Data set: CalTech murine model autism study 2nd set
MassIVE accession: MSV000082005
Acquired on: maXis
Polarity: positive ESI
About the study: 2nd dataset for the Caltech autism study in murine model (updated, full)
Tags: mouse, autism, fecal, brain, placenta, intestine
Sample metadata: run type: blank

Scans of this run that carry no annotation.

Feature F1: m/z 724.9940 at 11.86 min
724.998 | 999
723.149 | 381
722.528 | 138
722.361 | 80
705.496 | 105
704.962 | 122
704.472 | 304
689.503 | 98
681.479 | 126
475.285 | 101
429.283 | 89
422.791 | 94
399.237 | 129
343.235 | 84
313.725 | 133
264.257 | 96
255.157 | 84
248.121 | 80
241.106 | 87
233.168 | 87
203.126 | 187
200.127 | 295
178.889 | 108
175.132 | 82
99.075 | 75
87.044 | 781

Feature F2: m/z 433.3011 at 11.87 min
433.300 | 999
431.277 | 46
413.312 | 37
412.284 | 32
394.252 | 35
367.207 | 32
354.979 | 35
317.094 | 39
283.083 | 74
268.100 | 62
267.097 | 106
264.268 | 41
258.930 | 33
253.128 | 54
247.012 | 194
233.994 | 31
233.001 | 117
230.987 | 45
229.000 | 208
217.007 | 45
216.984 | 41
214.983 | 120
214.013 | 35
213.005 | 215
212.953 | 45
199.992 | 60
198.990 | 115
198.014 | 39
197.013 | 172
196.977 | 54
194.997 | 68
180.977 | 41
179.001 | 62
157.105 | 42
116.976 | 32
109.026 | 31

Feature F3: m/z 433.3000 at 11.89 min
433.297 | 999
431.255 | 31
423.292 | 36
414.813 | 41
404.234 | 30
392.756 | 31
389.278 | 35
339.214 | 36
300.122 | 35
283.087 | 78
267.097 | 107
249.085 | 29
247.012 | 166
242.286 | 31
236.022 | 38
233.996 | 38
232.995 | 65
231.003 | 49
228.999 | 159
216.007 | 49
215.024 | 53
214.984 | 111
213.006 | 284
212.975 | 53
210.982 | 67
198.994 | 215
198.006 | 33
197.011 | 340
194.995 | 98
186.971 | 31
183.000 | 49
182.061 | 45
180.984 | 67
179.003 | 72
170.038 | 45
150.103 | 31

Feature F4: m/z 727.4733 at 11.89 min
727.472 | 999
725.955 | 35
725.820 | 24
725.500 | 204
725.364 | 22
724.996 | 263
724.146 | 24
718.913 | 22
704.967 | 36
690.474 | 26
690.119 | 26
682.471 | 24
662.432 | 21
627.547 | 25
534.239 | 24
500.518 | 21
429.280 | 22
366.153 | 21
364.717 | 21
354.747 | 21
319.211 | 33
287.167 | 21
282.941 | 24
274.092 | 23
264.272 | 55
249.105 | 22
203.131 | 23
184.074 | 117
117.084 | 25
87.043 | 58
81.034 | 31

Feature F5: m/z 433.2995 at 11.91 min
433.296 | 999
431.385 | 88
431.075 | 62
426.255 | 53
425.861 | 64
402.272 | 54
388.940 | 62
380.283 | 51
354.957 | 47
339.226 | 103
281.102 | 100
267.094 | 131
259.100 | 60
247.009 | 237
232.999 | 152
231.014 | 92
230.005 | 109
229.002 | 417
228.926 | 83
221.102 | 81
214.984 | 100
214.005 | 71
213.007 | 518
210.991 | 139
199.992 | 92
198.989 | 118
198.006 | 75
197.012 | 323
189.005 | 60
182.992 | 77
180.983 | 88
172.957 | 56
171.920 | 86
166.985 | 47
165.989 | 60
123.121 | 54

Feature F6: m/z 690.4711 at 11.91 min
690.473 | 999
688.868 | 24
688.495 | 153
687.996 | 124
683.517 | 22
608.007 | 33
585.415 | 25
547.465 | 35
538.573 | 22
531.145 | 24
526.691 | 23
497.380 | 31
488.340 | 25
406.734 | 25
374.103 | 22
287.688 | 21
264.180 | 33
203.133 | 22
157.122 | 25
101.097 | 29
99.079 | 61
93.121 | 28

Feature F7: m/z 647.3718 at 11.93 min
647.374 | 999
645.707 | 48
645.012 | 103
644.464 | 110
644.013 | 205
643.952 | 148
576.876 | 47
575.380 | 54
566.354 | 68
525.099 | 48
489.167 | 51
488.968 | 45
479.297 | 45
465.319 | 79
464.811 | 154
455.192 | 53
422.096 | 70
381.075 | 85
347.094 | 45
347.035 | 48
338.183 | 56
291.039 | 56
279.041 | 219
265.272 | 64
264.272 | 154
250.080 | 53
219.018 | 75
213.011 | 48
206.146 | 45
204.080 | 45
158.909 | 50
158.127 | 47
145.047 | 44
138.056 | 89
126.054 | 47
122.975 | 44

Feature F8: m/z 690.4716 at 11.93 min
690.473 | 999
688.940 | 13
688.672 | 14
688.625 | 18
688.493 | 86
688.455 | 29
687.997 | 126
687.486 | 28
686.751 | 14
679.484 | 15
669.945 | 26
669.404 | 14
609.334 | 16
606.795 | 19
576.174 | 13
550.723 | 15
540.764 | 15
527.366 | 14
525.317 | 23
509.286 | 16
501.981 | 13
387.226 | 16
311.258 | 14
264.174 | 15
200.122 | 24
158.121 | 14
157.124 | 63
145.127 | 14
136.932 | 13
117.096 | 19
89.060 | 14

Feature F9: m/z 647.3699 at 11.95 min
647.377 | 999
644.581 | 49
644.446 | 73
644.007 | 234
640.380 | 78
623.930 | 50
622.824 | 52
587.230 | 53
523.379 | 47
466.734 | 52
465.305 | 100
464.804 | 126
458.458 | 58
456.448 | 49
429.268 | 57
404.090 | 55
367.273 | 55
363.059 | 44
299.177 | 47
284.043 | 53
279.076 | 50
279.035 | 89
278.059 | 45
264.264 | 304
219.016 | 44
211.054 | 47
204.077 | 70
203.023 | 78
201.007 | 58
189.005 | 47
186.081 | 52
177.007 | 86
172.015 | 57
161.028 | 47
143.001 | 49
126.055 | 44

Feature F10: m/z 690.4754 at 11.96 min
690.474 | 999
688.497 | 121
687.995 | 146
687.458 | 33
686.280 | 17
683.082 | 15
681.012 | 38
669.947 | 22
669.456 | 24
572.321 | 18
505.336 | 17
405.828 | 18
377.239 | 21
235.113 | 14
229.143 | 15
157.121 | 71
107.967 | 15
101.099 | 20
100.086 | 17
99.077 | 17
81.030 | 29

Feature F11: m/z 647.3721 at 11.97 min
647.379 | 999
645.016 | 84
644.950 | 62
644.450 | 120
644.041 | 151
644.003 | 132
643.948 | 69
606.036 | 55
584.334 | 72
582.075 | 56
566.871 | 81
559.336 | 51
558.846 | 58
551.613 | 58
550.356 | 55
485.159 | 53
464.794 | 60
422.100 | 81
392.312 | 69
383.086 | 62
377.157 | 58
347.131 | 51
325.243 | 53
321.075 | 51
302.063 | 116
284.051 | 56
265.267 | 69
264.270 | 204
237.033 | 88
221.157 | 56
204.090 | 91
194.194 | 49
175.133 | 69
161.010 | 56
158.995 | 142
126.059 | 56

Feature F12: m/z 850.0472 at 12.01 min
850.051 | 647
847.594 | 55
823.536 | 58
816.224 | 55
815.201 | 45
815.061 | 43
810.008 | 78
809.001 | 289
808.255 | 44
808.000 | 999
807.924 | 84
765.965 | 64
725.154 | 41
693.984 | 54
676.990 | 93
675.983 | 149
655.980 | 69
565.986 | 43
543.957 | 88
535.022 | 41
451.951 | 69
398.997 | 41
371.106 | 203
370.831 | 43
359.946 | 51
356.079 | 54
355.070 | 63
344.247 | 46
299.064 | 123
285.007 | 51
239.104 | 46
225.041 | 86
223.061 | 44
180.972 | 44
144.071 | 58
142.051 | 53

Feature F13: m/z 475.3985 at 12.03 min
475.403 | 999
473.348 | 82
473.308 | 226
453.290 | 113
435.303 | 130
434.307 | 102
433.298 | 200
433.189 | 68
428.917 | 71
408.302 | 85
407.317 | 96
393.305 | 68
391.307 | 135
321.081 | 76
300.252 | 113
280.105 | 85
270.001 | 87
267.087 | 73
266.990 | 68
265.053 | 73
264.263 | 68
248.991 | 73
239.109 | 172
231.147 | 71
194.997 | 71
193.062 | 76
179.004 | 68
172.014 | 124
171.012 | 500
155.020 | 130
155.000 | 73
154.002 | 68
153.003 | 381
140.024 | 76
137.009 | 189
119.018 | 76

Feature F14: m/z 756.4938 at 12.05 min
756.494 | 999
754.516 | 223
754.353 | 13
754.016 | 339
753.045 | 25
733.989 | 33
733.494 | 62
719.238 | 13
711.961 | 24
705.477 | 26
601.390 | 17
533.333 | 13
335.907 | 15
313.208 | 13
287.183 | 12
261.178 | 14
184.075 | 112
87.044 | 79

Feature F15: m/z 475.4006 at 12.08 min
475.400 | 999
473.316 | 142
473.271 | 193
471.944 | 109
465.527 | 175
434.282 | 98
433.291 | 223
402.741 | 98
380.107 | 109
363.307 | 102
357.671 | 128
315.911 | 117
309.837 | 157
308.971 | 113
285.107 | 109
283.058 | 95
281.121 | 98
247.014 | 142
239.110 | 124
224.107 | 135
223.122 | 95
198.982 | 98
198.022 | 120
187.057 | 106
181.878 | 150
172.001 | 109
171.013 | 919
155.018 | 281
153.002 | 168
152.991 | 208
141.074 | 95
138.041 | 106
137.000 | 106
133.086 | 98
122.012 | 124
83.084 | 98

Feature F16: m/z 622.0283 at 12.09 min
622.029 | 999
620.386 | 19
620.341 | 13
620.292 | 12
619.373 | 119
609.898 | 12
602.672 | 12
558.020 | 28
540.011 | 38
539.966 | 13
533.039 | 14
526.677 | 13
520.868 | 13
494.007 | 12
477.984 | 18
475.998 | 27
455.990 | 16
415.969 | 14
413.978 | 22
403.200 | 16
393.972 | 49
351.958 | 14
331.961 | 20
309.958 | 14
269.939 | 17
263.949 | 13
247.934 | 22
246.923 | 17
245.935 | 16
244.142 | 12
243.942 | 21
212.913 | 14
157.123 | 14
117.078 | 11
81.031 | 19
75.043 | 31

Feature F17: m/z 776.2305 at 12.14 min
774.546 | 120
742.197 | 142
736.035 | 208
696.013 | 125
694.996 | 232
693.989 | 999
561.971 | 139
519.137 | 224
505.102 | 125
446.117 | 139
445.122 | 491
429.083 | 403
389.104 | 128
373.091 | 214
372.100 | 318
371.103 | 876
366.144 | 195
361.018 | 112
360.033 | 214
359.031 | 353
357.075 | 262
356.073 | 208
355.067 | 847
301.060 | 163
300.065 | 216
299.062 | 684
297.083 | 526
285.007 | 409
281.048 | 112
267.002 | 115
265.273 | 160
264.265 | 211
229.848 | 110
225.042 | 318
223.067 | 502
184.079 | 168

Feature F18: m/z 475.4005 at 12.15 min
475.399 | 681
473.339 | 203
473.306 | 105
460.285 | 115
433.303 | 125
413.982 | 115
407.292 | 108
393.298 | 91
392.309 | 88
391.305 | 169
373.031 | 98
343.181 | 105
341.204 | 156
308.813 | 88
306.055 | 156
288.775 | 108
286.850 | 88
263.132 | 91
261.184 | 91
243.129 | 98
239.114 | 362
224.120 | 139
223.116 | 213
201.148 | 108
188.906 | 135
178.036 | 105
173.013 | 135
172.015 | 122
171.013 | 999
155.022 | 322
154.998 | 159
153.004 | 528
139.026 | 108
137.009 | 413
107.967 | 173
82.949 | 132

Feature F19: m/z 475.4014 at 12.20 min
475.401 | 999
473.399 | 94
473.302 | 144
473.258 | 75
458.236 | 134
452.846 | 70
434.082 | 104
432.022 | 67
427.052 | 65
421.230 | 67
407.320 | 82
391.297 | 191
385.255 | 65
365.171 | 169
363.139 | 122
315.986 | 65
311.251 | 65
310.110 | 67
304.764 | 70
283.950 | 65
253.044 | 62
242.086 | 77
240.113 | 107
239.110 | 129
224.066 | 70
223.120 | 77
220.029 | 67
184.891 | 70
172.153 | 94
171.014 | 842
156.018 | 114
155.014 | 102
152.999 | 176
139.026 | 67
137.006 | 199
127.037 | 72

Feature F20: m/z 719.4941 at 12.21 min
719.493 | 999
717.508 | 92
717.016 | 209
716.921 | 26
716.505 | 17
715.766 | 14
709.041 | 19
699.474 | 24
698.965 | 15
677.453 | 12
630.469 | 13
577.515 | 48
558.860 | 13
545.367 | 16
481.119 | 15
460.858 | 15
371.224 | 14
331.238 | 20
268.301 | 13
242.285 | 18
235.159 | 32
215.169 | 36
203.126 | 18
175.136 | 15
157.121 | 33
135.100 | 14
115.075 | 19
99.064 | 13

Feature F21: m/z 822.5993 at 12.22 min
820.512 | 58
639.474 | 51
581.858 | 44
581.434 | 46
523.387 | 49
482.348 | 38
465.346 | 52
367.265 | 46
349.256 | 148
346.007 | 42
329.231 | 63
320.738 | 54
320.242 | 82
300.222 | 68
291.722 | 51
291.218 | 225
291.191 | 51
289.203 | 46
271.201 | 53
262.196 | 88
234.178 | 49
233.176 | 636
204.156 | 191
185.007 | 51
184.073 | 50
176.135 | 125
175.133 | 759
146.098 | 75
118.093 | 59
117.091 | 999
116.081 | 42
115.076 | 58
108.086 | 109
101.097 | 123
99.078 | 61
97.062 | 45

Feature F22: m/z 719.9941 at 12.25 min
719.994 | 999
718.487 | 49
718.014 | 111
717.801 | 16
717.520 | 143
717.009 | 150
716.484 | 20
709.011 | 23
698.473 | 33
661.439 | 19
582.039 | 14
579.530 | 20
577.511 | 25
442.967 | 14
368.205 | 16
282.281 | 19
205.911 | 23
163.098 | 16
158.124 | 26
157.121 | 66
101.095 | 19
100.088 | 15
99.079 | 15
81.028 | 16

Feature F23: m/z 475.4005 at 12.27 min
475.402 | 999
473.784 | 86
473.311 | 229
473.268 | 152
473.232 | 86
473.114 | 77
472.772 | 80
472.334 | 77
472.252 | 102
465.777 | 83
450.740 | 86
444.843 | 77
431.974 | 77
408.308 | 75
407.307 | 121
402.184 | 72
400.774 | 91
358.997 | 83
302.965 | 83
277.867 | 141
269.877 | 88
239.113 | 113
222.859 | 77
220.004 | 77
205.108 | 77
189.977 | 86
172.018 | 127
171.015 | 900
155.016 | 163
153.002 | 328
151.149 | 88
140.025 | 99
139.028 | 80
137.006 | 177
121.014 | 527
115.966 | 168

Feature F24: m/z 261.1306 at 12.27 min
261.130 | 999
254.908 | 45
252.116 | 45
251.895 | 64
238.879 | 56
235.897 | 33
231.896 | 53
228.845 | 64
218.191 | 50
203.922 | 81
195.943 | 45
193.875 | 47
191.898 | 59
188.068 | 67
172.935 | 36
171.012 | 87
139.074 | 87
135.964 | 61
129.069 | 56
79.015 | 87

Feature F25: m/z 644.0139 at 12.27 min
644.013 | 999
642.489 | 138
642.414 | 161
641.459 | 207
641.413 | 384
640.911 | 584
640.425 | 484
640.371 | 111
610.072 | 104
568.354 | 188
459.193 | 115
459.069 | 115
407.295 | 100
402.721 | 131
395.009 | 131
393.282 | 100
392.312 | 142
391.251 | 142
389.236 | 104
377.155 | 119
375.844 | 111
370.925 | 100
360.992 | 123
350.726 | 123
333.020 | 111
312.215 | 115
306.293 | 108
286.820 | 108
264.183 | 108
245.846 | 119
171.015 | 496
162.985 | 138
155.017 | 258
145.098 | 119
84.915 | 108
81.034 | 115

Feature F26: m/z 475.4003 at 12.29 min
475.399 | 999
473.337 | 190
459.253 | 72
432.021 | 113
430.228 | 113
424.842 | 72
420.232 | 77
406.340 | 88
404.739 | 77
403.226 | 69
401.941 | 99
393.297 | 80
391.293 | 201
361.735 | 94
338.793 | 91
325.117 | 91
318.992 | 77
275.128 | 77
191.100 | 69
173.992 | 77
173.014 | 69
172.014 | 162
171.014 | 897
170.839 | 102
167.070 | 74
164.924 | 74
162.906 | 66
161.064 | 83
156.020 | 118
155.018 | 473
154.997 | 91
153.030 | 99
153.002 | 173
139.027 | 94
137.009 | 143
118.970 | 69

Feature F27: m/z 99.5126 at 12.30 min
98.006 | 434
97.133 | 102
97.009 | 999
94.083 | 87
89.002 | 127
88.025 | 183
88.005 | 105
79.001 | 105

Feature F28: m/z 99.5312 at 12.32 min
98.003 | 130
97.029 | 325
97.009 | 999
96.990 | 245
88.999 | 105
87.002 | 185

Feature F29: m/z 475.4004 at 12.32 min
475.403 | 999
473.310 | 258
472.335 | 78
466.035 | 63
433.231 | 49
429.236 | 52
429.060 | 52
413.988 | 75
402.792 | 64
393.280 | 45
391.299 | 47
386.145 | 45
366.011 | 71
337.684 | 45
328.853 | 44
310.900 | 45
296.886 | 44
294.921 | 56
262.907 | 47
248.057 | 57
239.949 | 78
224.005 | 45
223.116 | 106
217.055 | 52
197.080 | 56
195.024 | 44
172.019 | 85
171.014 | 362
163.151 | 45
155.017 | 104
154.002 | 129
153.009 | 70
143.943 | 54
141.179 | 47
138.011 | 47
107.970 | 45

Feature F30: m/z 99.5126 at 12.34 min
98.007 | 183
97.028 | 163
97.008 | 999
88.005 | 276

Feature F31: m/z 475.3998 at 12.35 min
475.401 | 999
473.385 | 53
473.344 | 53
473.304 | 185
473.270 | 138
473.225 | 59
472.326 | 134
446.732 | 50
444.359 | 46
432.328 | 51
392.313 | 79
391.297 | 112
365.170 | 66
353.040 | 46
351.120 | 51
338.666 | 66
337.178 | 55
321.210 | 55
309.325 | 75
285.820 | 53
279.104 | 44
273.109 | 57
243.903 | 46
240.104 | 72
239.112 | 72
233.105 | 61
188.904 | 70
172.016 | 178
171.014 | 729
157.016 | 53
154.998 | 48
154.002 | 44
137.008 | 327
121.012 | 140
91.054 | 44
80.944 | 51

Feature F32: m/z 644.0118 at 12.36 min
644.013 | 999
642.486 | 285
641.924 | 124
641.430 | 530
641.025 | 124
640.920 | 571
640.417 | 364
640.322 | 139
640.274 | 105
622.983 | 128
601.000 | 120
599.310 | 105
589.398 | 128
572.387 | 101
478.321 | 101
465.801 | 109
461.010 | 124
450.384 | 105
449.803 | 150
404.250 | 105
391.314 | 139
388.102 | 109
345.066 | 113
316.964 | 113
291.908 | 139
284.815 | 131
283.103 | 101
233.169 | 154
208.105 | 113
196.062 | 135
193.109 | 124
173.012 | 143
171.016 | 304
140.068 | 128
132.986 | 109
80.950 | 143

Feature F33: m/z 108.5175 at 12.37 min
98.952 | 91
98.013 | 999
97.010 | 200
96.010 | 148
89.014 | 166
87.006 | 148
86.005 | 177

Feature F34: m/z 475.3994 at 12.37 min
475.399 | 999
473.318 | 116
473.280 | 57
472.324 | 127
455.187 | 61
454.995 | 50
434.820 | 46
433.920 | 55
413.763 | 52
409.764 | 59
392.323 | 50
382.792 | 48
360.252 | 64
328.736 | 52
318.282 | 50
286.790 | 53
268.887 | 72
266.040 | 53
240.105 | 46
239.114 | 97
237.958 | 55
227.959 | 44
223.123 | 57
203.100 | 66
196.974 | 72
175.997 | 48
172.012 | 48
171.995 | 55
171.014 | 283
157.016 | 44
156.018 | 44
155.017 | 197
153.005 | 178
137.007 | 190
96.105 | 50
82.943 | 53

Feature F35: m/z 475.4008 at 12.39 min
475.405 | 999
473.314 | 195
473.256 | 115
472.729 | 106
472.321 | 108
472.258 | 82
468.757 | 70
465.087 | 75
457.397 | 84
456.264 | 87
445.227 | 87
433.342 | 68
431.328 | 94
425.901 | 103
377.195 | 63
365.198 | 63
301.034 | 63
253.045 | 75
226.031 | 68
225.114 | 66
223.123 | 138
210.996 | 61
205.109 | 96
194.103 | 77
192.908 | 106
183.048 | 84
181.780 | 94
179.060 | 66
171.014 | 762
156.994 | 75
155.020 | 288
153.005 | 281
151.030 | 108
137.008 | 77
109.099 | 66
80.954 | 103

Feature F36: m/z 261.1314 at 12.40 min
261.129 | 999
256.890 | 72
254.912 | 94
243.877 | 54
239.897 | 75
239.039 | 75
233.899 | 57
228.934 | 60
220.897 | 69
219.130 | 81
215.999 | 100
213.972 | 48
210.877 | 66
207.135 | 85
204.953 | 66
189.092 | 57
189.074 | 78
187.983 | 103
176.026 | 75
163.121 | 48
154.931 | 60
154.913 | 57
148.096 | 60
134.043 | 91
114.955 | 94
94.949 | 115
90.976 | 60
80.948 | 103

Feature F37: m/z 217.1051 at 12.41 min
217.105 | 999
206.039 | 87
198.151 | 65
198.122 | 33
195.020 | 31
193.095 | 65
193.004 | 67
192.945 | 54
192.911 | 54
176.955 | 100
174.960 | 89
173.080 | 36
169.956 | 31
163.113 | 71
158.079 | 40
157.033 | 80
151.940 | 147
137.953 | 25
136.928 | 56
135.924 | 221
134.887 | 45
133.964 | 42
133.932 | 87
130.048 | 51
128.106 | 49
116.971 | 82

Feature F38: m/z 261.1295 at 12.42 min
261.130 | 999
253.904 | 64
244.920 | 51
244.170 | 99
244.137 | 137
243.888 | 80
241.270 | 83
236.981 | 64
225.113 | 80
221.902 | 45
220.907 | 115
206.944 | 77
206.066 | 89
170.018 | 137
169.106 | 70
133.966 | 96
124.121 | 70
116.970 | 73
82.934 | 57

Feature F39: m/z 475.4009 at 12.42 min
475.398 | 999
473.329 | 267
473.274 | 244
472.765 | 109
472.338 | 132
472.299 | 118
457.784 | 88
442.510 | 88
438.019 | 112
431.819 | 123
422.829 | 106
418.689 | 97
393.732 | 106
393.193 | 76
393.028 | 88
391.302 | 88
344.013 | 94
320.855 | 76
319.196 | 91
307.924 | 82
307.140 | 79
299.867 | 82
297.136 | 85
284.824 | 82
239.115 | 173
223.117 | 220
191.125 | 73
172.010 | 156
171.013 | 881
155.017 | 232
154.007 | 103
153.001 | 314
137.009 | 197
131.082 | 76
122.014 | 103
121.014 | 79

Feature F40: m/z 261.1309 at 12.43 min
261.133 | 999
259.204 | 85
238.915 | 178
238.873 | 97
237.997 | 52
237.893 | 123
237.099 | 123
233.899 | 59
228.894 | 67
220.851 | 45
210.918 | 71
197.965 | 56
192.910 | 78
186.138 | 82
168.981 | 74
158.066 | 108
109.069 | 71
